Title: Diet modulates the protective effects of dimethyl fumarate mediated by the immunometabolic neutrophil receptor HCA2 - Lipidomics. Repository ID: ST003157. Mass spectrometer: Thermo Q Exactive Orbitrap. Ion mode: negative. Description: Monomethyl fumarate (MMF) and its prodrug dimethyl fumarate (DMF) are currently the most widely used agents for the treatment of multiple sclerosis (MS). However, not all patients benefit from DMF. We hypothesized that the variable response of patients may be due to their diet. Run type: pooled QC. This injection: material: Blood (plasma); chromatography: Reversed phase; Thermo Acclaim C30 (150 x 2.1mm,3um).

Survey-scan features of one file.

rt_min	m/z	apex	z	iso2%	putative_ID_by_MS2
9.88	1645.125	1.0e6	1	45
10.00	709.553	6.9e6	1	9
10.00	764.525	6.3e6	1	14	C43H76NO8P [M-H]-
10.00	848.546	1.7e6	1	-
10.05	873.551	1.1e6	1	-
10.10	812.583	2.3e7	1	14
10.10	756.556	3.6e6	1	11	C42H80NO8P [M-H]-
10.10	752.561	3.1e6	1	12
10.10	786.567	2.9e6	1	-	C43H81NO9P-
10.10	884.564	2.0e6	-	-	C45H84NNaO12P-
10.10	880.569	1.5e6	1	15
10.15	816.578	2.8e7	1	14	PC 35:2, C43H82NO8P [M+HCOO]-
10.15	838.597	1.9e7	1	14
10.15	842.591	3.6e6	1	15	PC 37:3, C45H84NO8P [M+HCOO]-
10.15	778.578	1.8e6	-	-
10.15	790.540	1.5e6	1	-
10.15	906.583	1.2e6	1	-
10.15	1600.158	1.1e6	1	54
10.20	828.577	7.3e7	1	-
10.20	473.400	2.2e7	1	-	C31H53O3-
10.20	722.514	1.4e7	1	12	C41H74NO7P [M-H]-
10.20	768.556	8.0e6	1	13	C43H80NO8P [M-H]-
10.20	896.564	4.7e6	1	15
10.20	519.405	1.9e6	-	-
10.20	964.552	1.6e6	1	17
10.20	922.579	1.6e6	1	19
10.20	790.501	1.1e6	-	-	C42H74NNaO9P-
10.20	1622.173	1.1e6	1	49
10.20	1680.140	1.1e6	1	-
10.27	855.596	1.4e7	1	6
10.27	748.530	4.5e6	1	-	C43H76NO7P [M-H]-
10.27	1730.157	1.3e6	-	-
10.27	1732.159	9.6e5	-	-
10.34	878.593	1.4e8	1	18	PC 40:6, C48H84NO8P [M+HCOO]-
10.34	946.580	7.2e6	1	16	C50H86NNaO12P-
10.34	1712.184	5.6e6	1	-
10.34	1662.168	3.5e6	1	67
10.34	904.607	2.2e6	1	22
10.34	1688.185	1.7e6	1	-
10.34	820.578	1.6e6	-	-
10.34	1014.567	1.4e6	1	-
10.34	892.608	1.3e6	1	-
10.38	775.598	1.4e7	1	12	SM 36:1;O2, C41H83N2O6P [M+HCOO]-
10.38	887.565	1.0e7	1	17	PI 38:3, C47H85O13P [M-H]-
10.38	788.582	5.4e6	1	12
10.38	715.576	3.9e6	1	-
10.38	911.566	3.8e6	1	-	PI 40:5, C49H85O13P [M-H]-
10.38	1612.151	3.2e6	1	-
10.38	582.510	2.7e6	-	-	C35H68NO5-
10.38	846.548	1.5e6	-	-
10.38	536.505	1.1e6	-	-
10.38	1610.193	9.9e5	1	-
10.45	778.561	5.1e7	1	12
10.45	718.540	8.5e6	1	11
10.45	1638.166	5.0e6	1	-
10.45	1452.857	3.9e6	1	35
10.45	1588.150	1.3e6	1	-
10.45	815.600	1.2e6	-	-
10.45	1706.155	1.2e6	1	-
10.45	1606.120	9.7e5	1	-
10.45	801.614	9.6e5	-	-
10.51	824.545	1.2e7	1	-
10.51	1538.135	4.7e6	1	45
10.51	2297.704	1.3e6	1	93
10.51	1584.119	1.1e6	1	63
10.51	1535.174	1.0e6	-	-
10.51	2397.733	9.8e5	1	-
10.56	804.577	5.5e8	1	13
10.56	744.555	7.6e7	1	11
10.56	1564.152	6.5e7	1	47
10.56	2323.719	1.1e7	1	107
10.56	872.564	9.6e6	1	15
10.56	1632.137	5.5e6	1	53
10.56	818.593	4.9e6	1	14
10.56	848.603	2.3e6	1	13
10.56	698.513	2.3e6	1	-	C39H74NO7P [M-H]-
10.56	2391.704	2.1e6	1	-
10.56	1426.842	2.0e6	1	46
10.56	745.504	1.2e6	1	-
10.63	2349.734	2.9e6	1	103
10.63	724.530	1.8e6	1	12	C41H76NO7P [M-H]-
10.69	831.595	4.8e7	-	-
10.69	1590.166	1.3e7	1	51
10.69	833.601	2.9e6	-	-
10.69	1658.157	2.1e6	1	53
10.69	2418.723	1.2e6	1	45
10.69	844.607	1.0e6	1	-
10.75	1614.166	2.0e7	1	56
10.75	1478.872	3.8e6	1	48
10.75	1682.155	1.9e6	1	-
10.75	827.628	1.6e6	1	-	SM 40:3;O2, C45H87N2O6P [M+HCOO]-
10.75	2399.748	1.4e6	1	108
10.75	2373.735	1.1e6	1	-
10.80	854.593	5.7e8	1	15	PC 38:4, C46H84NO8P [M+HCOO]-
10.80	794.571	5.1e7	1	14
10.80	1640.184	1.2e7	1	-
10.80	880.606	7.8e6	1	21
10.80	868.606	6.1e6	1	18	PC 38:4, C46H84NO8P [M+CH3COO]-
10.80	800.546	5.8e6	1	-
10.80	790.540	4.4e6	1	24	PE 40:6, C45H78NO8P [M-H]-
